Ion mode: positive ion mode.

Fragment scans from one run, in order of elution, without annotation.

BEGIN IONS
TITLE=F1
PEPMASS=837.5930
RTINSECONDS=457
184.0725 1
833.6420 2
834.6545 1
835.5814 1
837.5922 100
END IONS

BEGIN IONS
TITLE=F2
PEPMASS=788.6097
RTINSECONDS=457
87.0416 6
89.0588 22
90.0628 3
125.0048 3
133.0864 14
177.1115 19
184.0736 78
771.5825 5
772.5853 8
785.5286 4
785.9940 3
786.5027 5
786.5591 4
788.6096 100
END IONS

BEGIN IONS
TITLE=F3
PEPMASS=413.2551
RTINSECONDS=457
89.0577 6
138.0334 8
147.0363 5
160.0475 13
160.9931 5
179.0011 5
182.0576 7
205.0166 11
249.0441 12
301.1289 20
337.0909 4
381.1247 6
411.3475 4
413.2545 100
END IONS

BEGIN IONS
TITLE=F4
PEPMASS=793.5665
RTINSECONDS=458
184.0735 1
789.6147 2
790.6169 1
793.5656 100
END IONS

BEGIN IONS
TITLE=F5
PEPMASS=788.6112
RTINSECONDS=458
86.0930 5
89.0578 22
133.0843 24
141.1625 6
177.1116 8
184.0733 79
185.0705 6
434.3033 6
727.5381 4
771.5823 9
785.4964 6
786.4785 5
786.5754 4
788.6099 100
END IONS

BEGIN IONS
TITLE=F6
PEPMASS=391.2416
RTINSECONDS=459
85.0992 6
138.0310 11
147.0381 10
178.9989 4
182.0585 16
204.0697 4
205.0159 9
226.0847 4
249.0400 9
279.1187 16
337.0974 7
367.1399 4
381.1306 6
391.2409 100
END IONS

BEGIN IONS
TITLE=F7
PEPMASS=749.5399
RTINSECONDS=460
184.0749 1
745.5867 1
746.5974 1
747.4521 1
749.5396 100
END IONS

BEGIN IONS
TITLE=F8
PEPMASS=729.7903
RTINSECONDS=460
89.0586 11
133.0860 6
177.1115 6
232.1299 5
693.4238 6
722.4708 4
726.4360 5
726.5024 8
727.5030 9
727.5608 28
727.7551 4
727.8032 35
728.1394 32
729.7880 100
END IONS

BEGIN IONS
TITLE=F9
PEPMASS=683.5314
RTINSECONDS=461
89.0576 81
102.0651 14
133.0861 77
177.1156 57
221.1417 16
265.1641 17
276.1554 13
313.3144 27
357.3349 14
459.2812 18
679.9474 19
680.4544 45
681.4578 27
683.5347 100
END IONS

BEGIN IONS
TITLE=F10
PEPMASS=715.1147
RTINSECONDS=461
89.0579 7
133.0838 4
166.0892 3
177.1128 3
188.1037 3
205.0080 3
314.2436 3
353.2158 3
692.7927 3
707.7889 6
711.4694 4
713.1262 23
713.4657 23
715.1143 100
END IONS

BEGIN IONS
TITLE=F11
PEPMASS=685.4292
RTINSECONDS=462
89.0573 3
133.0855 4
144.0741 4
160.0458 3
177.1114 4
205.0165 3
210.1205 4
649.3993 6
650.4006 4
678.1223 2
678.7667 3
682.4487 3
683.7755 21
685.4293 100
END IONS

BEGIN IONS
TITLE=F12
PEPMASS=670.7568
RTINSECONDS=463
89.0580 6
133.0852 6
144.0783 2
166.0913 2
177.1107 4
205.0164 2
210.1149 4
663.4238 4
663.7573 3
667.4551 3
667.7875 3
668.4567 3
669.1012 23
670.7529 100
END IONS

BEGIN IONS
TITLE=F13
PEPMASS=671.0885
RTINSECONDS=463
89.0588 3
117.0899 2
133.0847 2
144.0749 2
166.0870 2
177.1114 2
210.1156 2
393.2656 2
663.4263 4
663.7595 3
668.7404 2
669.0978 14
669.4374 17
671.0869 100
END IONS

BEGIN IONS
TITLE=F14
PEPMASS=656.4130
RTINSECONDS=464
89.0580 4
117.0900 2
133.0822 2
144.0766 2
166.0897 3
177.1114 3
182.0605 2
188.1036 3
210.1147 2
648.7445 4
649.0869 4
654.4266 15
654.7569 12
656.4125 100
END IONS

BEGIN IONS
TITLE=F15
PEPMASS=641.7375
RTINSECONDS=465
89.0582 5
133.0836 4
144.0764 3
166.0909 3
177.1120 3
188.1062 2
232.1313 3
605.3731 2
634.0836 3
634.4119 3
634.7481 2
639.7478 13
640.0848 10
641.7358 100
END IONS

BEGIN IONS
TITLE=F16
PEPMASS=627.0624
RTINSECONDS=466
89.0574 4
133.0845 4
144.0773 2
166.0890 3
177.1107 3
188.1037 2
232.1298 3
377.2110 1
619.3984 3
619.7304 3
624.0339 5
625.0736 14
625.4081 10
627.0591 100
END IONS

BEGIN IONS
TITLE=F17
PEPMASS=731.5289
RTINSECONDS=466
727.5829 1
729.4495 1
729.5125 1
731.5281 100
END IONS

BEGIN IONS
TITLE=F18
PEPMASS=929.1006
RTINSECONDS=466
89.0573 2
117.0903 1
133.0839 2
160.0425 1
177.1122 1
895.6050 1
896.0906 1
924.6309 1
925.5917 2
925.6346 2
926.1183 15
926.6182 15
927.1223 12
929.0981 100
END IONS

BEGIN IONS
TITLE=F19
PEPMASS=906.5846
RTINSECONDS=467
89.0568 2
133.0851 1
138.0299 1
144.0756 2
166.0895 1
177.1113 1
377.2118 1
873.5777 1
895.5950 1
896.0975 1
903.5618 1
904.1053 15
904.6064 15
906.5850 100
END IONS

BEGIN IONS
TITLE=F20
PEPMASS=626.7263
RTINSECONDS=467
89.0572 8
160.0442 4
166.0903 4
188.1038 4
232.1291 5
541.0007 4
608.0243 4
608.3495 5
611.6826 4
619.4041 5
623.0312 31
624.0348 16
625.0690 8
626.7266 100
END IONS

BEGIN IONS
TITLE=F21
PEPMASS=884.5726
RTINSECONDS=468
89.0576 2
117.0893 1
133.0849 2
144.0797 1
177.1127 1
221.1392 1
265.1644 1
377.2077 1
874.0813 1
880.6110 3
881.6132 1
882.0938 16
882.5952 17
884.5704 100
END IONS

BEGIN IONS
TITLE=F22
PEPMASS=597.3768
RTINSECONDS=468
89.0581 5
133.0852 6
144.0760 3
166.0897 2
177.1113 5
188.1024 3
210.1157 3
254.1420 2
314.2440 2
377.2144 2
590.0480 3
595.3628 2
595.7195 7
597.3773 100
END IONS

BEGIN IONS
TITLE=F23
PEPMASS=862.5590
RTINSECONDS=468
89.0582 1
133.0856 2
144.0763 1
161.1173 1
177.1127 2
204.0699 1
221.1394 1
265.1666 1
851.5522 1
852.0751 1
859.5522 1
860.0765 15
860.5791 15
862.5573 100
END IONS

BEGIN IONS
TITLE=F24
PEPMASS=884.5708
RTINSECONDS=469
89.0590 1
133.0867 2
177.1118 2
377.2130 1
851.5756 1
852.0740 2
852.5681 1
873.5761 1
879.6096 1
880.6064 24
881.6078 11
882.0903 14
882.5963 16
884.5706 100
END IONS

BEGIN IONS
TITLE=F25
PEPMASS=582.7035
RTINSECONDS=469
89.0576 10
133.0852 5
144.0767 4
160.0450 3
166.0893 4
177.1112 6
188.1026 4
205.0137 3
210.1163 3
254.1440 2
333.1867 2
575.3716 4
581.0409 5
582.6999 100
END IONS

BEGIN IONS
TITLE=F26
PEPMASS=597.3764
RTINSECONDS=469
89.0587 6
133.0851 8
138.0312 3
166.0893 3
177.1134 8
188.1017 4
210.1182 3
254.1441 3
309.1682 3
577.4661 5
581.3317 3
594.4942 4
595.7198 7
597.3745 100
END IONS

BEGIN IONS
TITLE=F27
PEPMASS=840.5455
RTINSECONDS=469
89.0585 2
133.0857 2
177.1116 2
184.0742 1
221.1394 1
243.1495 1
265.1646 1
829.5521 1
830.0555 1
836.5830 5
837.5817 2
838.0657 17
838.5685 20
840.5433 100
END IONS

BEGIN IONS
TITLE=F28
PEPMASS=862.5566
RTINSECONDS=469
85.1000 1
89.0585 1
133.0866 2
144.0771 1
177.1135 1
311.2946 2
312.2977 1
377.2164 1
829.5516 1
852.0707 1
859.5562 1
860.0795 11
860.5804 13
862.5572 100
END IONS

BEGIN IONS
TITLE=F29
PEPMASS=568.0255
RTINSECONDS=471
89.0581 4
133.0830 4
141.1625 3
144.0765 5
166.0906 3
177.1129 2
188.1033 3
205.0180 3
210.1175 4
358.2708 3
560.6968 4
561.0306 3
566.3689 4
568.0250 100
END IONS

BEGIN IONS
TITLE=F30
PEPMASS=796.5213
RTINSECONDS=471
89.0578 3
133.0849 3
177.1123 3
199.1260 1
221.1352 1
243.1523 1
785.5292 1
786.0301 1
786.5259 1
792.5530 16
793.5571 8
794.0378 16
794.5401 16
796.5168 100
END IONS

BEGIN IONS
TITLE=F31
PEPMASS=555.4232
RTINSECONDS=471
89.0561 2
113.0689 1
130.0962 1
133.0858 2
166.0885 1
177.1123 1
204.0706 1
396.3575 1
553.3497 32
553.6835 26
555.4236 100
END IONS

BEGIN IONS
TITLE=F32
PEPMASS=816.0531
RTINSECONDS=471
89.0578 7
133.0852 9
177.1119 9
184.0732 100
185.0773 5
311.2947 39
312.2978 12
785.5300 5
812.4850 8
812.9858 7
813.5830 12
813.6840 30
814.0792 6
816.0543 59
END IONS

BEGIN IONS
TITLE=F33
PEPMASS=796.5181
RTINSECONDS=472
89.0576 2
133.0857 2
177.1114 2
221.1388 1
243.1526 1
265.1656 1
785.5259 1
786.0309 1
786.5334 1
792.5551 24
793.5581 12
794.0399 20
794.5430 20
796.5177 100
END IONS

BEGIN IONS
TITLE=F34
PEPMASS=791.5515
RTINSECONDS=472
89.0581 1
133.0849 1
166.0913 1
177.1132 1
184.0724 2
311.2926 1
312.2976 1
507.2776 1
785.5247 1
786.0349 1
787.5922 1
789.5355 2
791.5507 100
END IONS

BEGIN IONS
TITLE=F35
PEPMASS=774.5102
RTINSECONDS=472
89.0581 3
133.0849 4
177.1116 4
199.1266 1
221.1376 2
243.1532 1
265.1652 1
311.2934 2
312.2975 2
341.3390 1
763.5104 1
772.0269 16
772.5268 12
774.5043 100
END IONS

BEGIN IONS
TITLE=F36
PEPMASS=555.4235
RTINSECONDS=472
89.0587 1
113.0696 1
130.0991 1
133.0840 1
138.0314 1
147.0359 1
160.0482 1
166.0914 1
182.0596 1
396.3571 2
397.3596 1
553.3507 16
553.6848 14
555.4235 100
END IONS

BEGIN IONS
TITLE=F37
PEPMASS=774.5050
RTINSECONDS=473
89.0578 2
133.0850 2
177.1115 2
221.1376 1
243.1525 1
265.1639 1
311.2952 1
312.2962 1
763.5120 2
764.0141 1
764.5143 1
772.0258 20
772.5269 19
774.5039 100
END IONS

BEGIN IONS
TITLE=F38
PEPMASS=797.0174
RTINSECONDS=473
89.0578 3
133.0855 3
144.0771 2
177.1125 2
184.0714 2
752.4950 1
763.5161 2
764.0119 2
792.5557 6
793.5551 22
794.0391 15
794.5475 17
795.0443 8
797.0184 100
END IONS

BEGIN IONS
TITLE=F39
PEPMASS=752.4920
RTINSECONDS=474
89.0571 2
133.0853 2
177.1111 2
199.1261 1
221.1379 2
243.1519 1
265.1644 1
741.4995 2
742.0020 1
748.5275 17
749.5311 10
750.0126 19
750.5161 17
752.4912 100
END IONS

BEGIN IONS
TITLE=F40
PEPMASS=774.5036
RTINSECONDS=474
89.0583 2
133.0858 2
177.1109 2
358.2686 1
421.2396 1
736.4360 1
741.4970 2
742.0073 1
742.4946 1
763.5093 1
764.0131 1
772.0275 12
772.5266 11
774.5039 100
END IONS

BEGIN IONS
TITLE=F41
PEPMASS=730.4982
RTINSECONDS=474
87.0417 13
89.0577 58
133.0852 52
177.1121 45
199.1258 20
221.1395 37
243.1536 27
265.1649 23
311.2974 11
312.2992 13
341.3416 13
719.4865 12
727.9987 100
728.5018 81
END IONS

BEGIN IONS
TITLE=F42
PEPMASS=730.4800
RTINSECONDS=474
89.0580 3
133.0853 3
155.0988 1
177.1125 4
199.1258 2
221.1394 3
243.1524 2
265.1652 1
341.3417 1
719.4860 2
719.9860 2
727.9989 18
728.5005 14
730.4772 100
END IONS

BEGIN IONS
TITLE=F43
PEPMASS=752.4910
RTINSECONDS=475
89.0582 2
133.0852 1
177.1115 1
221.1384 1
254.1468 1
719.4829 1
720.4841 1
741.5017 1
742.0012 1
748.5266 8
749.5303 5
750.0113 13
750.5148 13
752.4905 100
END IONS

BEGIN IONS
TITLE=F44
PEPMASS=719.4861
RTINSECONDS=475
89.0577 95
133.0857 100
166.0905 26
177.1124 59
188.1039 36
210.1150 22
221.1394 25
232.1291 37
254.1432 34
276.1547 33
358.2702 33
377.2141 25
716.9499 22
719.4822 80
END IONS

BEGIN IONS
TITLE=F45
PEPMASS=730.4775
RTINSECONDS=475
89.0579 1
133.0856 2
177.1127 2
221.1377 1
254.1445 1
265.1629 1
697.4717 1
697.9706 1
719.4863 2
719.9876 2
720.4960 1
728.0002 18
728.5012 13
730.4779 100
END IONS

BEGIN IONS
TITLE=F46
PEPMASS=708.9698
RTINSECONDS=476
89.0577 4
133.0851 5
177.1129 4
199.1268 1
221.1386 3
243.1516 1
265.1651 1
697.4738 2
697.9746 2
705.5054 8
705.9866 13
706.4901 14
706.9899 6
708.9660 100
END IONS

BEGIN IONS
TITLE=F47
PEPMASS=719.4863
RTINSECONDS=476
89.0579 100
133.0849 99
177.1124 74
188.1033 43
210.1181 36
232.1291 49
254.1422 49
276.1562 39
702.4174 32
702.9222 30
716.4487 72
716.9573 49
717.4473 32
719.4843 88
END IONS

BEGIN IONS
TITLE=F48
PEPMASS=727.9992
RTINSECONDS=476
89.0581 19
133.0851 20
177.1129 11
691.4189 9
697.4664 11
697.9759 8
719.4818 14
719.9856 14
720.4952 6
724.4316 11
724.9318 8
725.5177 10
726.0234 7
727.9986 100
END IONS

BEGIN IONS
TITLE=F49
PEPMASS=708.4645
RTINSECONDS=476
89.0579 2
133.0856 3
177.1120 2
221.1393 1
243.1535 1
265.1635 1
697.4739 2
697.9749 2
698.4772 1
704.5007 2
705.5023 2
705.9866 16
706.4871 12
708.4640 100
END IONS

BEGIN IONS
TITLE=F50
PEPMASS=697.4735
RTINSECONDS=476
89.0572 97
133.0852 100
166.0896 38
177.1120 54
188.1020 38
210.1158 33
232.1290 58
254.1427 43
276.1543 46
311.2942 86
358.2708 33
571.3343 26
694.4399 45
697.4723 76
END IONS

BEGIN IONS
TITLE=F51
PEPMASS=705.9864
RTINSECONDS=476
89.0584 9
133.0856 10
177.1122 8
221.1382 5
675.4625 4
675.9623 4
697.4717 10
697.9760 8
698.4833 3
702.4166 4
702.9161 3
703.4977 100
704.0012 3
705.9870 68
END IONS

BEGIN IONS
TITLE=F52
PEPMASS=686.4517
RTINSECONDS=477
89.0581 2
133.0851 2
177.1118 2
199.1263 1
221.1391 1
243.1523 1
254.1434 1
265.1635 1
675.4601 3
675.9608 2
676.4609 1
683.9727 14
684.4742 10
686.4510 100
END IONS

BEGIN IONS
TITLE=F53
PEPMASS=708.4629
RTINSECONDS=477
89.0577 2
133.0868 2
177.1119 2
232.1300 1
377.2125 1
675.4595 2
675.9623 1
676.4614 1
697.4742 2
697.9728 2
705.4849 1
705.9848 11
706.4877 10
708.4639 100
END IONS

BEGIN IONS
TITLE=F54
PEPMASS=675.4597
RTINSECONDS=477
89.0579 100
133.0848 97
166.0893 45
177.1115 51
188.1040 47
210.1161 46
232.1301 41
254.1426 41
276.1568 36
336.2565 25
358.2714 25
380.2822 21
549.3187 27
675.4589 73
END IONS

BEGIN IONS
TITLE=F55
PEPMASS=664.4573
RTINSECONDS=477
89.0581 64
117.0897 11
133.0854 65
177.1124 53
199.1269 23
221.1390 36
243.1521 16
265.1637 16
653.4492 22
653.9446 17
660.4735 13
661.4775 39
661.9594 100
662.4620 81
END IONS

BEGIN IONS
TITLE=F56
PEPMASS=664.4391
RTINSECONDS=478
89.0577 3
133.0849 3
177.1118 3
199.1250 1
221.1395 3
243.1521 1
265.1656 1
341.3398 1
653.4461 2
653.9498 2
654.4490 1
661.9596 13
662.4611 9
664.4375 100
END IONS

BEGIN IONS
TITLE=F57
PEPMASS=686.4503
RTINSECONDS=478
89.0578 3
133.0845 2
144.0768 1
166.0905 1
177.1123 2
341.3396 1
653.4457 1
653.9426 1
675.4618 3
675.9590 1
676.4609 1
683.9735 10
684.4720 8
686.4510 100
END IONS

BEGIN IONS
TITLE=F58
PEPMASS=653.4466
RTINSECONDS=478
89.0582 92
133.0852 100
166.0895 38
177.1112 60
188.1027 47
210.1172 51
232.1296 52
254.1430 60
276.1559 36
311.2956 30
336.2579 29
358.2701 34
527.3057 30
653.4475 66
END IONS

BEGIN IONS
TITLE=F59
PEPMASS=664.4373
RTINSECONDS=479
89.0582 1
133.0854 1
177.1112 1
188.1055 1
210.1157 1
221.1384 1
232.1297 1
631.4335 1
653.4461 3
653.9488 2
654.4484 1
661.9594 12
662.4616 9
664.4377 100
END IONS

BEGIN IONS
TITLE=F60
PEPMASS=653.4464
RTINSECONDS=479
89.0583 85
133.0853 100
144.0759 29
166.0893 51
177.1129 66
188.1033 45
210.1154 44
232.1298 42
254.1414 42
276.1557 32
527.3054 34
650.4089 69
650.9112 43
653.4466 61
END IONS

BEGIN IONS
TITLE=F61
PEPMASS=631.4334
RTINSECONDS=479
89.0578 86
133.0851 100
166.0900 53
177.1123 58
188.1033 64
210.1169 48
221.1381 29
232.1296 56
254.1420 58
276.1555 36
336.2564 28
358.2704 30
505.2906 39
631.4326 52
END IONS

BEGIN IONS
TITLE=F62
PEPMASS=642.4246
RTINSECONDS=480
89.0586 1
133.0850 2
177.1123 2
199.1259 1
221.1385 1
232.1312 1
254.1436 1
505.2914 1
631.4324 3
631.9341 2
632.4380 1
639.9460 11
640.4478 8
642.4241 100
END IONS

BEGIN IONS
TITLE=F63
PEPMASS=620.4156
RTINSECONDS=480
89.0579 5
133.0853 5
155.0993 1
177.1119 5
199.1248 2
221.1383 3
265.1654 1
540.0043 3
558.0166 1
609.4192 3
609.9228 2
617.9322 6
618.4343 5
620.4111 100
END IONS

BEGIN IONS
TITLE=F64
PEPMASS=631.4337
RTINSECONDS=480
89.0580 98
133.0849 100
144.0777 36
166.0909 45
177.1112 68
188.1026 53
210.1170 42
232.1312 54
254.1446 49
276.1567 34
336.2582 33
358.2686 38
628.3975 39
631.4346 56
END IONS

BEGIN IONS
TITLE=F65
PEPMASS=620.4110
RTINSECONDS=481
89.0581 2
133.0849 2
177.1127 2
188.1042 1
199.1257 1
221.1382 1
483.2805 1
540.0079 1
609.4222 3
609.9199 2
610.4241 1
617.9330 8
618.4348 6
620.4114 100
END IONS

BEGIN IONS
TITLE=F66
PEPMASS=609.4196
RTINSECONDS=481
89.0579 100
133.0853 89
144.0760 26
166.0900 44
177.1125 50
188.1039 52
210.1174 53
221.1378 26
232.1294 57
254.1436 46
336.2556 23
377.2133 22
483.2786 45
609.4188 48
END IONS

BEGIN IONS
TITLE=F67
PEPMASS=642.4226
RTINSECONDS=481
89.0582 2
133.0845 2
177.1132 2
188.1022 1
210.1123 1
254.1451 1
609.4193 2
609.9222 1
631.4354 1
631.9351 2
632.4335 1
639.9449 8
640.4479 6
642.4243 100
END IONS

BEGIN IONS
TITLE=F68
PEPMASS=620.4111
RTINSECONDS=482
89.0584 2
133.0848 1
177.1126 1
331.9535 1
393.9711 1
413.9769 1
477.9896 1
540.0057 4
558.0167 1
609.4191 3
609.9205 2
617.9308 6
618.4344 5
620.4108 100
END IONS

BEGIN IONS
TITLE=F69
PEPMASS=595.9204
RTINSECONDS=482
89.0584 22
133.0848 30
166.0893 7
177.1127 18
188.1035 8
210.1167 8
221.1374 9
232.1293 7
276.1552 7
461.2644 14
587.4070 54
587.9090 36
588.4090 12
595.9190 100
END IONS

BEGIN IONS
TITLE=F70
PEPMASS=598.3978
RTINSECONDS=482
89.0581 1
133.0854 2
166.0906 1
177.1125 1
188.1034 1
210.1163 1
232.1301 1
461.2688 1
587.4077 3
587.9086 2
588.4128 1
595.9202 6
596.4219 5
598.3983 100
END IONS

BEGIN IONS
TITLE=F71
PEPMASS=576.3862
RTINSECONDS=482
89.0578 3
133.0854 3
155.0991 1
177.1115 3
188.1041 1
199.1259 1
221.1385 1
232.1295 1
439.2517 1
565.3933 3
565.8965 2
573.9053 3
574.4091 3
576.3849 100
END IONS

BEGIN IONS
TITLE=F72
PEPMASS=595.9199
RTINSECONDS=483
89.0575 31
133.0854 29
166.0905 10
177.1109 16
188.1045 12
210.1158 16
221.1412 12
232.1290 18
254.1411 16
461.2678 22
565.3947 11
587.4076 51
587.9094 36
595.9176 100
END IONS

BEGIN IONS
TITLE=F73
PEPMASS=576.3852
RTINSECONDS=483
89.0579 2
133.0850 2
166.0901 1
177.1117 1
188.1026 1
210.1163 1
232.1299 1
439.2517 1
565.3945 3
565.8949 3
566.3981 1
573.9073 4
574.4088 3
576.3850 100
END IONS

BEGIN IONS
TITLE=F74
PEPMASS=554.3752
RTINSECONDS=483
89.0580 5
102.0666 1
133.0854 5
155.0990 2
177.1125 5
199.1281 2
221.1395 2
243.1526 1
417.2418 1
543.3785 2
543.8842 2
551.8922 2
552.3928 2
554.3717 100
END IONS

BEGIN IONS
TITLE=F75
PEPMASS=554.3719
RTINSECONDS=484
89.0579 2
133.0847 2
166.0899 1
177.1124 2
188.1032 1
210.1163 1
232.1293 1
254.1423 1
417.2403 1
543.3809 3
543.8831 2
551.8950 3
552.3954 2
554.3717 100
END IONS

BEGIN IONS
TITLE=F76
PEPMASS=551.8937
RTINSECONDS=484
89.0577 67
133.0852 57
166.0895 18
177.1123 26
188.1023 25
210.1163 29
232.1284 23
254.1406 20
417.2428 52
417.7396 17
543.3811 92
543.8846 65
544.3862 16
551.8932 100
END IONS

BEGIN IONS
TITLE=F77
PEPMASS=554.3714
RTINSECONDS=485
89.0580 1
133.0860 1
166.0903 1
177.1129 1
188.1034 1
210.1170 1
232.1293 1
417.2392 1
417.7377 1
543.3826 3
543.8821 2
551.8936 2
552.3942 2
554.3716 100
END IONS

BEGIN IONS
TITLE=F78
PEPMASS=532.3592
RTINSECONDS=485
89.0578 3
133.0854 3
155.1001 1
166.0900 1
177.1118 3
188.1036 1
199.1251 1
221.1376 1
395.2259 1
521.3654 2
521.8666 2
529.8785 1
530.3807 1
532.3582 100
END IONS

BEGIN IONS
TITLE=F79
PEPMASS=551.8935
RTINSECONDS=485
89.0585 47
133.0848 48
144.0757 26
177.1114 27
188.1029 37
210.1151 27
232.1313 40
254.1447 27
276.1587 21
417.2396 48
417.7428 23
543.3793 100
543.8854 78
551.8920 78
END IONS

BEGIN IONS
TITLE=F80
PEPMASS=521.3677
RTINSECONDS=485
85.0995 32
89.0573 100
133.0837 85
144.0759 97
166.0888 99
177.1125 51
188.1034 75
210.1172 63
232.1282 30
254.1427 29
276.1574 20
395.2272 58
395.7250 18
521.3701 28
END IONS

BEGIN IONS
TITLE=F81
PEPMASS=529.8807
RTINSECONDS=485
89.0583 90
133.0849 61
166.0882 20
177.1128 51
188.1030 37
210.1171 31
232.1288 28
276.1537 20
395.2256 76
395.7271 26
521.3674 100
521.8700 62
527.3894 22
529.8840 48
END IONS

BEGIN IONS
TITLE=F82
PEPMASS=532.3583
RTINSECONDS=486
89.0579 2
133.0854 1
166.0899 1
177.1122 1
188.1033 2
210.1171 1
232.1295 1
395.2256 1
395.7302 1
521.3666 2
521.8696 2
529.8801 1
530.3835 1
532.3585 100
END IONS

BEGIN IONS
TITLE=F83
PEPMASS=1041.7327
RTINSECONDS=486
89.0577 1
1037.7072 1
1037.7811 2
1038.7020 1
1038.7881 2
1039.7101 1
1041.7327 100
END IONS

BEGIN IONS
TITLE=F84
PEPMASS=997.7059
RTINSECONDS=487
993.7554 2
994.7550 1
997.7056 100
END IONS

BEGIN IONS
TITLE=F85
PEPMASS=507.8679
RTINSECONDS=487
89.0587 71
133.0851 76
144.0755 28
166.0892 40
177.1124 49
188.1029 69
210.1156 45
232.1286 30
254.1421 29
373.2124 94
373.7156 50
499.3523 100
499.8581 83
507.8673 41
END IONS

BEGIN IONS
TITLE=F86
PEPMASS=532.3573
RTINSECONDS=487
89.0579 3
133.0853 2
166.0902 2
188.1033 2
210.1147 1
232.1304 1
254.1402 1
395.2305 2
521.3641 2
521.8682 2
529.4066 1
529.8784 4
530.3842 1
532.3578 100
END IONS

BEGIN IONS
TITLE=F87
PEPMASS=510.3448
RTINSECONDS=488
85.0985 1
89.0585 2
133.0853 2
144.0771 1
166.0933 1
177.1082 1
188.1030 2
210.1176 2
221.1406 1
232.1284 2
373.2130 3
499.3598 2
499.8548 2
510.3451 100
END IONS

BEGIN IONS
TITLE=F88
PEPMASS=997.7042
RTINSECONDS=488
993.7393 4
994.6742 1
994.7568 1
995.6833 1
997.7053 100
END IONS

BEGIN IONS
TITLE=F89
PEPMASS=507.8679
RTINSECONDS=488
89.0580 77
133.0842 48
166.0914 56
177.1130 31
188.1020 100
210.1204 40
232.1268 46
336.2591 31
373.2126 79
373.7192 30
467.3536 28
499.3589 82
499.8575 59
500.3638 37
END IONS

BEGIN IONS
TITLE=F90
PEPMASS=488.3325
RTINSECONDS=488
89.0585 1
133.0848 1
144.0773 1
166.0902 1
177.1119 1
188.1045 1
210.1180 1
232.1292 1
254.1430 1
351.1991 1
351.7011 1
477.3422 2
477.8442 1
488.3320 100
END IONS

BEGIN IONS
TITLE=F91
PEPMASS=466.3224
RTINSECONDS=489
89.0580 5
102.0667 1
124.0789 2
133.0855 6
144.0771 1
155.0995 3
177.1121 4
199.1254 1
221.1397 1
329.1846 2
340.2054 1
455.3275 1
459.2810 1
466.3185 100
END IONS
